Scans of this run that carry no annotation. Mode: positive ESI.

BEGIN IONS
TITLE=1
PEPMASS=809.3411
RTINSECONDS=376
184.0741 100
185.0770 22
186.0788 10
END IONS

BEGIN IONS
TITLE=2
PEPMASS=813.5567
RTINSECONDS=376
184.0739 13
341.3012 4
478.3271 6
627.5388 6
628.5356 86
685.4152 3
813.5446 100
END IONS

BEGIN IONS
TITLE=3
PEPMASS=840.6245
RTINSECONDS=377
184.0741 13
782.5678 100
840.6213 13
END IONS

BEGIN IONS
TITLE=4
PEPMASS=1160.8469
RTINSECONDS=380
184.0730 16
721.4928 4
745.4739 5
758.5705 100
759.5698 30
780.5534 79
781.5557 35
782.5707 100
783.5731 15
804.5488 44
805.5563 24
806.5707 5
1160.8392 44
END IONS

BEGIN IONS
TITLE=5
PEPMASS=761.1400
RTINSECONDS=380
124.9999 4
184.0740 100
185.0769 37
186.0785 20
END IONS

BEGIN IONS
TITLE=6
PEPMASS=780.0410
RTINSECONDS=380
184.0734 49
185.0763 6
597.4886 6
721.4745 7
758.5699 69
759.5739 100
760.5759 48
END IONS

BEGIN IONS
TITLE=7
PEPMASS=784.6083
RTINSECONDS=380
124.9998 4
184.0735 100
185.0768 44
186.0782 18
782.0516 7
END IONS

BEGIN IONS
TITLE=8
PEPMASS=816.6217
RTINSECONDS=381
184.0740 15
758.5698 100
816.6235 13
END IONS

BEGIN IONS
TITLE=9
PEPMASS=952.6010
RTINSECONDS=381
184.0736 10
758.5695 100
952.5992 22
END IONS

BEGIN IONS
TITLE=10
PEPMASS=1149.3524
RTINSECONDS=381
184.0735 9
758.5697 100
759.5695 13
780.5512 8
781.5508 7
782.5694 50
1149.3480 5
END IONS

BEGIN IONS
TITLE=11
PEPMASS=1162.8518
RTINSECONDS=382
184.0734 12
758.5678 100
759.5687 54
760.5779 11
782.5715 21
783.5722 26
784.5736 12
808.5823 38
809.5892 21
END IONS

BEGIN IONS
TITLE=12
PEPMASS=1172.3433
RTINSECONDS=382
184.0751 14
721.4750 12
745.4780 12
758.5705 83
759.5680 36
760.5736 15
770.5651 7
780.5452 79
781.5582 21
782.5682 75
783.5698 10
792.5961 20
794.6126 11
804.5499 100
805.5534 7
806.5737 11
809.5801 6
1172.3386 67
END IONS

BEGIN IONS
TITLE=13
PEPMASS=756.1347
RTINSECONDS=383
124.9990 5
184.0729 100
185.0792 8
END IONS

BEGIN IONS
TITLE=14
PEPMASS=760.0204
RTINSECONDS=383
125.0000 8
184.0730 100
185.0759 34
186.0774 5
757.1324 5
END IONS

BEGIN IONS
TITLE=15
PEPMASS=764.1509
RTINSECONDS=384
184.0729 5
579.5342 37
623.5004 100
END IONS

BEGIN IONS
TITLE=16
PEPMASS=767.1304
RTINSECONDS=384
184.0736 20
758.5678 100
759.5726 19
END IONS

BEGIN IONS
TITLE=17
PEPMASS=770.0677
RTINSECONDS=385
184.0733 34
579.5344 18
580.5375 100
581.5404 41
597.4852 9
598.4863 8
721.4783 14
722.4854 9
752.5493 5
753.5569 4
758.5673 85
759.5703 71
760.5730 5
770.0604 11
END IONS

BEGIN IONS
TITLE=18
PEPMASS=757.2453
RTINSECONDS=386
184.0735 100
185.0748 18
478.3321 9
755.5406 4
END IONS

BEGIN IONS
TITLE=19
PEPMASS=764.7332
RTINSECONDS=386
184.0738 5
579.5335 100
623.5024 97
END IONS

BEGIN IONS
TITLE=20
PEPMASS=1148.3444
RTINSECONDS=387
184.0729 8
597.4785 4
721.4720 6
758.5682 92
759.5674 10
780.5499 100
781.5543 7
1148.3341 28
END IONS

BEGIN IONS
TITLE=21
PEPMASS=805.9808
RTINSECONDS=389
184.0732 100
185.0760 6
601.5192 5
622.4846 4
623.4999 21
747.4951 24
747.5729 16
758.5679 10
759.5687 7
784.5845 79
785.5880 89
786.5887 25
END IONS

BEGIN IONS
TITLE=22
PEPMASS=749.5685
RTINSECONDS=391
184.0738 13
185.0750 4
186.0779 2
359.2532 5
360.2640 8
361.2714 6
362.2775 6
388.2586 4
389.2650 3
390.2796 2
391.2791 2
485.2813 1
607.5126 1
608.5165 6
608.5425 3
731.5208 2
746.5640 1
749.5666 100
END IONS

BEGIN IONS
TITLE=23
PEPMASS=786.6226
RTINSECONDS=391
124.9996 4
184.0734 100
185.0766 46
186.0778 19
784.0638 8
END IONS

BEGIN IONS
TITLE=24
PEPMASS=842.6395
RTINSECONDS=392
184.0735 13
784.5829 100
842.6367 14
END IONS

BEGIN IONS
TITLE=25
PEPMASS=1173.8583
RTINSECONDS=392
184.0741 26
747.4774 12
758.5688 65
759.5815 26
780.5445 60
781.5519 29
782.5645 27
783.5757 10
784.5828 100
785.5882 39
797.5906 11
804.5546 11
805.5535 10
806.5667 58
807.5742 15
808.5899 13
830.5733 19
979.6183 13
END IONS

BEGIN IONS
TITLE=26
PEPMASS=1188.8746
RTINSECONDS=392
184.0731 11
784.5841 100
785.5870 57
786.5917 7
806.5690 9
807.5669 9
808.5791 58
809.5864 26
1188.8568 13
END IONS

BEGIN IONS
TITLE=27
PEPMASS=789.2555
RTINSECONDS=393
184.0728 55
185.0778 10
186.0773 11
625.5318 5
731.6081 100
758.5612 10
758.5863 5
759.5764 16
784.5838 17
785.5922 18
786.5895 5
END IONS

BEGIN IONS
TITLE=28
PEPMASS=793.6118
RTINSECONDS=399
184.0740 98
185.0768 14
652.5394 14
734.5692 8
735.5746 100
784.5869 47
785.5881 44
END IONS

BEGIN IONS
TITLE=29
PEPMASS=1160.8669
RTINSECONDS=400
184.0730 21
731.6039 40
732.6137 15
734.5690 28
735.5900 8
742.5754 21
743.5719 12
753.5927 35
756.5472 8
766.5682 15
767.5698 16
768.5954 15
772.5829 16
784.5803 17
785.5913 14
786.5923 10
806.5638 19
1160.8525 100
END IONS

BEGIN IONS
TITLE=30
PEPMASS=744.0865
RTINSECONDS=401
184.0738 100
185.0763 20
602.5212 9
603.5245 5
734.5697 5
735.5704 5
END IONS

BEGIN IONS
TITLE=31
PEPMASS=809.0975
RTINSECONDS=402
184.0737 100
185.0758 6
END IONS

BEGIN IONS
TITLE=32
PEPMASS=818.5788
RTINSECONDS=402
184.0737 100
635.4977 4
759.4932 4
760.5784 63
END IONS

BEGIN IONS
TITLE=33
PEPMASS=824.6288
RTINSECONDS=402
184.0735 15
766.5730 100
END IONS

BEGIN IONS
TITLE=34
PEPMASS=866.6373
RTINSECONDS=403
184.0733 11
808.5841 100
866.6345 24
END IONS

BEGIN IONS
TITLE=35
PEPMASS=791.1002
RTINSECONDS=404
184.0728 59
185.0748 6
585.5201 10
586.5257 8
605.5526 35
606.5411 5
606.5588 11
607.5048 36
608.4941 6
608.5194 8
731.5012 100
732.5034 67
732.6115 37
733.6147 9
768.5889 32
772.5928 11
782.5807 10
END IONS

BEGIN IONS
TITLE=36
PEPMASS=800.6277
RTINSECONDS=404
184.0730 18
742.5733 100
END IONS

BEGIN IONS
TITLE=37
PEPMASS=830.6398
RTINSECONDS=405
184.0727 14
772.5844 100
830.6370 17
END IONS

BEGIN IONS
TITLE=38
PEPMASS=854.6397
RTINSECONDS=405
184.0732 13
795.6118 5
796.5922 100
854.6424 20
END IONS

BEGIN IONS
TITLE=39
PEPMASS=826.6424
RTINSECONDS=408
184.0733 14
768.5894 100
826.6413 15
END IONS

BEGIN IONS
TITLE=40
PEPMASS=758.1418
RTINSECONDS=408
184.0739 100
185.0768 5
END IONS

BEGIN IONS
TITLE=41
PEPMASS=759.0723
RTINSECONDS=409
184.0740 100
185.0771 11
END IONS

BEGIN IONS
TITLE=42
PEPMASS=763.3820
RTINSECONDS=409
184.0736 100
185.0766 42
186.0781 29
761.1414 6
END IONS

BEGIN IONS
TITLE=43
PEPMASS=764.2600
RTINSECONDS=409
184.0733 100
185.0758 44
186.0779 37
187.0799 8
579.5345 19
705.4912 5
744.5845 5
750.5336 4
760.5808 11
761.5708 4
761.5975 4
END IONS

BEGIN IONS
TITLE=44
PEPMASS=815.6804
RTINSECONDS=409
184.0728 57
630.5508 7
756.4969 9
757.6216 100
760.5756 5
810.5847 9
END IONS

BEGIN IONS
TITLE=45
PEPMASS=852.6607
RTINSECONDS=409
184.0731 11
794.6049 100
852.6555 14
END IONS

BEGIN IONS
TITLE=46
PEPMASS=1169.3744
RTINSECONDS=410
184.0721 10
760.5847 100
761.5887 27
762.5950 6
768.5925 5
782.5720 20
783.5650 15
783.6291 7
784.5825 42
784.6406 5
794.6067 11
795.6048 8
816.5830 7
817.5865 5
818.5873 5
END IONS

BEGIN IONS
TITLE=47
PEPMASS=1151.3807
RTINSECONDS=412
184.0738 9
599.5071 4
723.4921 11
760.5861 95
761.5822 16
762.5945 5
782.5655 100
783.5742 10
END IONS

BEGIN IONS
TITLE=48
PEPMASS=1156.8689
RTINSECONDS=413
184.0737 9
758.5667 16
759.5755 6
760.5839 100
761.5904 27
768.6006 5
782.5621 5
1156.8765 5
END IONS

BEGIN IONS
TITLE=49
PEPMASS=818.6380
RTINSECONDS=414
184.0738 18
760.5842 100
810.5984 6
END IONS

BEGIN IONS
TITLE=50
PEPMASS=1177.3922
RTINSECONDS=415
184.0727 34
734.5791 10
758.5765 42
760.5896 85
761.5929 26
782.5665 42
782.5931 23
783.5591 23
784.5856 13
786.5994 88
787.6035 17
808.5830 55
810.6036 100
811.6000 26
812.6138 11
832.5925 13
833.5920 10
834.5988 33
END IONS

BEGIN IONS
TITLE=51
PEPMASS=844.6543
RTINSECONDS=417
184.0739 12
786.6026 100
844.6555 14
END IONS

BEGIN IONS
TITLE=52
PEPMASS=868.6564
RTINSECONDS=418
184.0742 11
810.6024 100
868.6540 15
END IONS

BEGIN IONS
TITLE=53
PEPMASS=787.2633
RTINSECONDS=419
125.0005 8
184.0735 100
185.0763 26
785.0770 11
END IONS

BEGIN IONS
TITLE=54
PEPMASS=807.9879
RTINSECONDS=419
184.0738 45
185.0761 5
625.5168 4
749.5068 6
786.6024 87
787.6059 100
788.6061 24
END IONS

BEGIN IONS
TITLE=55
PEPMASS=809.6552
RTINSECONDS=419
184.0742 37
626.5204 5
750.5109 8
786.6016 5
791.6435 2
809.6446 100
END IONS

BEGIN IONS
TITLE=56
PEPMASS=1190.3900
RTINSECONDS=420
184.0739 7
749.5105 8
786.6012 84
787.6038 13
808.5822 100
809.5844 12
810.6007 9
1190.3853 35
END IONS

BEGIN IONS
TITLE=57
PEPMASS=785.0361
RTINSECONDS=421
184.0736 100
185.0772 8
760.5784 5
782.5703 8
END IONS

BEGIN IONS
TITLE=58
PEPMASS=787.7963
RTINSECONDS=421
86.0981 4
125.0008 10
184.0741 100
184.9639 6
185.0766 40
525.3762 5
785.0782 24
END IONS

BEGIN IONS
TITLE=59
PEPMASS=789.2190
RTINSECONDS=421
184.0742 100
185.0772 32
186.0784 17
END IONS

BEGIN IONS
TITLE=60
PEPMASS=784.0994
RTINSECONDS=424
184.0735 100
185.0763 6
END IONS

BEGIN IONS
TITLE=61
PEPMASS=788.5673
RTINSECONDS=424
125.0004 5
184.0737 100
185.0769 49
186.0784 21
786.0710 11
END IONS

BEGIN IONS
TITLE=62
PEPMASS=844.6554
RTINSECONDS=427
184.0742 11
786.5991 100
844.6531 13
END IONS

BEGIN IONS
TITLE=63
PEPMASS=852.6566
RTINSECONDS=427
184.0738 12
794.6049 100
852.6590 17
END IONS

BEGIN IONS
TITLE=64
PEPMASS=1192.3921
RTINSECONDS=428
184.0732 12
786.6016 100
787.6053 61
788.5988 24
808.5818 22
809.5800 17
810.5941 35
811.6035 27
812.6130 31
813.6195 4
1192.3782 77
END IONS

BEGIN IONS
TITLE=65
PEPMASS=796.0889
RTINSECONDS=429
184.0737 100
185.0763 6
654.5547 10
786.6004 40
787.6042 63
788.6053 31
END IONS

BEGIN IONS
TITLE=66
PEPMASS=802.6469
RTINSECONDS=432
184.0737 20
744.5898 100
END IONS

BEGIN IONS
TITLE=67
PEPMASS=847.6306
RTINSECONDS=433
184.0738 44
185.0764 5
788.6099 19
789.6074 100
END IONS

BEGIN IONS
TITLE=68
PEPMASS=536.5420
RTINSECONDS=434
252.2748 5
253.2733 9
254.2711 8
264.2687 53
265.2737 100
266.2766 52
281.0494 6
282.2770 9
282.2873 4
283.2834 13
284.2842 10
506.5160 5
506.5432 5
518.5234 37
534.8282 4
END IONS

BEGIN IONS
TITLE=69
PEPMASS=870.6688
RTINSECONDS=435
184.0741 10
812.6161 100
870.6703 15
END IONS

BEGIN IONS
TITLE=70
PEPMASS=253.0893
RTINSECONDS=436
59.0632 38
116.9681 66
134.9794 5
195.0368 100
253.0884 10
END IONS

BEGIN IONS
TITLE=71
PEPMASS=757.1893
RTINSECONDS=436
184.0724 100
574.5139 14
615.5677 11
746.6063 4
END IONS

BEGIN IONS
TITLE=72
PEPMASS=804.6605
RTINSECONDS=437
184.0734 14
746.6051 100
804.6561 20
END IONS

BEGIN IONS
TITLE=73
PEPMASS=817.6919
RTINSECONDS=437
184.0735 23
758.5185 5
759.5572 4
759.6345 100
817.6807 28
END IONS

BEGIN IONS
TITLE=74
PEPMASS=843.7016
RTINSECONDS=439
184.0734 20
785.5838 7
785.6532 100
843.7024 14
END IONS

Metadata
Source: Homo sapiens
Clinical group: healthy control
Method: positive mode QTOF
Material: fasted plasma
Data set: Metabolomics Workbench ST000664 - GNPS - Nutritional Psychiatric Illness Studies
